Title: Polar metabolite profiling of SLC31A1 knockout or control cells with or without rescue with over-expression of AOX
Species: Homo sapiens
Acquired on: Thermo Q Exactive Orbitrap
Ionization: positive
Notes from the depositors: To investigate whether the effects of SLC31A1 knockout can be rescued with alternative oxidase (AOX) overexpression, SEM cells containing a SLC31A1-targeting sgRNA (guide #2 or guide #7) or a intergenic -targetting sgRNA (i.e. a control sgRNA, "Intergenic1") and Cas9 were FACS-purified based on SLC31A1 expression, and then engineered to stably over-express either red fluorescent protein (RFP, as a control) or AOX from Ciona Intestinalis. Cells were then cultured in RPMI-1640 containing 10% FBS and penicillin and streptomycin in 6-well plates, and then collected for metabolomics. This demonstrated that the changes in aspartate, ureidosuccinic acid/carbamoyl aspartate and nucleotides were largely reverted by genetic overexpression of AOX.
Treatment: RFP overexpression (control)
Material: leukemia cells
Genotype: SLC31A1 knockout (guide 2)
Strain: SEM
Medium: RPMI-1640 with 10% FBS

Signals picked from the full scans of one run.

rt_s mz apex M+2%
768 158.118 2.8e4 -
768 444.378 2.8e4 -
768 255.097 2.6e4 -
770 161.129 2.7e5 -
770 520.104 1.1e5 -
770 144.102 1.1e5 -
770 552.121 4.4e4 -
770 398.072 3.4e4 -
771 507.097 2.6e4 -
771 578.135 2.4e4 -
774 368.081 3.8e4 -
774 243.158 2.8e4 -
774 605.095 2.5e4 -
776 533.114 4.0e4 -
777 356.081 1.2e5 -
777 172.982 1.1e5 -
777 455.080 4.8e4 -
777 190.993 3.2e4 -
781 339.054 1.4e5 -
781 362.040 3.1e4 -
782 443.094 3.8e4 -
782 386.092 3.2e4 -
782 491.064 2.9e4 -
784 391.047 4.9e4 -
785 234.982 1.2e5 -
785 988.583 4.6e4 -
785 284.197 4.1e4 -
785 457.058 3.9e4 -
785 373.036 3.7e4 -
785 678.125 3.0e4 -
785 425.083 2.5e4 -
790 343.026 1.0e5 -
790 988.698 4.7e4 -
790 988.464 4.5e4 -
790 256.964 2.7e4 -
793 338.071 1.3e5 -
793 406.097 5.6e4 -
793 988.523 4.6e4 -
794 182.165 3.6e4 -
794 168.066 2.4e4 -
796 347.071 6.5e4 -
796 411.052 3.5e4 -
796 365.007 2.6e4 -
799 212.212 4.7e4 -
799 150.055 2.7e4 -
801 366.039 2.1e5 -
801 194.045 2.0e5 -
801 276.071 1.9e5 -
801 212.055 1.4e5 -
801 286.055 1.3e5 -
801 258.061 1.1e5 -
801 385.072 5.4e4 -
801 339.102 4.2e4 -
801 362.029 3.7e4 -
801 166.050 3.6e4 -
801 176.034 3.1e4 -
801 441.134 3.1e4 -
801 687.103 3.0e4 -
801 425.139 2.9e4 -
801 461.054 2.9e4 -
801 400.053 2.9e4 -
801 660.170 2.6e4 -
801 129.018 2.4e4 -
802 101.071 3.3e5 -
802 141.139 7.8e4 -
802 388.022 5.8e4 -
802 380.129 4.2e4 -
802 382.013 3.8e4 -
802 422.035 3.7e4 -
802 654.128 3.6e4 -
802 240.050 3.5e4 -
802 407.053 2.5e4 -
804 456.098 7.4e4 -
804 212.165 3.1e4 -
804 156.029 2.5e4 -
805 993.299 3.0e4 -
805 256.175 2.9e4 -
805 185.165 2.8e4 -
807 237.196 2.6e4 -
807 403.048 2.4e4 -
808 481.082 7.6e4 -
808 503.064 7.3e4 -
808 443.042 2.8e4 -
813 246.181 1.2e5 -
815 203.103 6.2e4 -
815 84.081 3.7e4 -
815 154.130 3.1e4 -
818 154.124 1.1e5 -
818 136.100 4.9e4 -
818 207.018 2.4e4 -
819 90.094 3.8e4 -
821 371.021 1.7e5 -
821 137.117 4.3e4 -
821 779.695 4.1e4 -
821 714.472 3.4e4 -
821 171.186 3.2e4 -
821 191.077 2.9e4 -
822 366.065 3.4e5 -
822 349.039 8.8e4 -
822 199.091 5.5e4 -
822 394.096 3.3e4 -
824 393.003 5.6e4 -
824 412.071 4.9e4 -
824 386.995 4.4e4 -
824 331.029 2.5e4 -
825 383.059 2.5e4 -
827 714.722 5.3e4 -
827 779.421 3.9e4 -
827 715.057 3.1e4 -
827 419.042 2.8e4 -
828 186.197 4.6e4 -
828 779.512 3.9e4 -
833 396.075 3.4e4 -
835 714.639 7.4e4 -
835 343.026 7.2e4 -
835 401.031 5.0e4 -
835 714.555 4.4e4 -
835 281.029 3.8e4 -
836 321.044 5.3e4 -
836 100.087 4.9e4 -
836 73.065 3.3e4 -
838 70.065 1.0e5 -
838 133.069 2.9e4 -
838 714.889 2.6e4 -
839 560.106 6.4e4 -
839 714.805 4.9e4 -
839 828.086 2.9e4 -
839 478.081 2.4e4 -
841 111.092 2.7e5 -
841 627.117 4.5e4 -
841 116.107 3.1e4 -
841 128.071 2.9e4 -
841 89.071 2.4e4 -
842 184.181 1.4e5 -
842 235.057 3.2e4 -
842 175.143 2.8e4 -
844 175.112 2.7e5 -
844 70.065 1.9e5 -
844 185.118 7.7e4 -
844 210.197 3.7e4 -
844 114.055 3.4e4 -
844 484.092 2.6e4 -
844 87.079 2.6e4 -
845 130.098 3.4e5 -
845 175.111 3.0e5 -
845 219.083 2.2e5 -
845 168.946 1.5e5 -
845 221.003 1.2e5 -
845 72.081 1.1e5 -
845 175.180 1.0e5 -
845 175.106 5.9e4 -
845 175.090 5.0e4 -
845 259.075 4.0e4 -
845 175.134 3.9e4 -
845 147.055 3.4e4 -
845 156.138 3.2e4 -
845 87.092 2.7e4 -
845 628.131 2.6e4 -
845 255.009 2.6e4 -
845 213.087 2.6e4 -
847 184.130 1.7e5 -
847 116.071 1.2e5 -
847 138.105 1.1e5 -
847 218.186 6.5e4 -
847 179.090 6.2e4 -
847 157.108 5.8e4 -
847 229.091 5.8e4 -
847 313.143 5.3e4 -
847 238.115 5.0e4 -
847 219.109 4.0e4 -
847 73.063 3.6e4 -
847 185.138 3.1e4 -
847 131.129 2.6e4 -
847 193.134 2.6e4 -
849 175.127 2.7e5 -
849 207.109 1.6e5 -
849 175.109 1.1e5 -
849 167.104 1.0e5 -
849 253.096 8.3e4 -
849 75.075 5.3e4 -
849 159.149 4.0e4 -
849 371.211 3.4e4 -
849 214.180 3.3e4 -
849 237.081 3.0e4 -
849 123.080 2.6e4 -
849 436.341 2.5e4 -
849 162.055 2.4e4 -
850 185.119 9.3e4 -
850 175.182 6.6e4 -
850 187.131 5.2e4 -
850 213.075 3.7e4 -
850 118.065 2.6e4 -
852 185.136 8.0e4 -
852 391.051 3.6e4 -
852 185.194 3.1e4 -
852 74.023 3.1e4 -
852 126.128 2.8e4 -
853 393.290 4.2e4 -
853 122.084 2.8e4 -
855 175.125 1.6e5 -
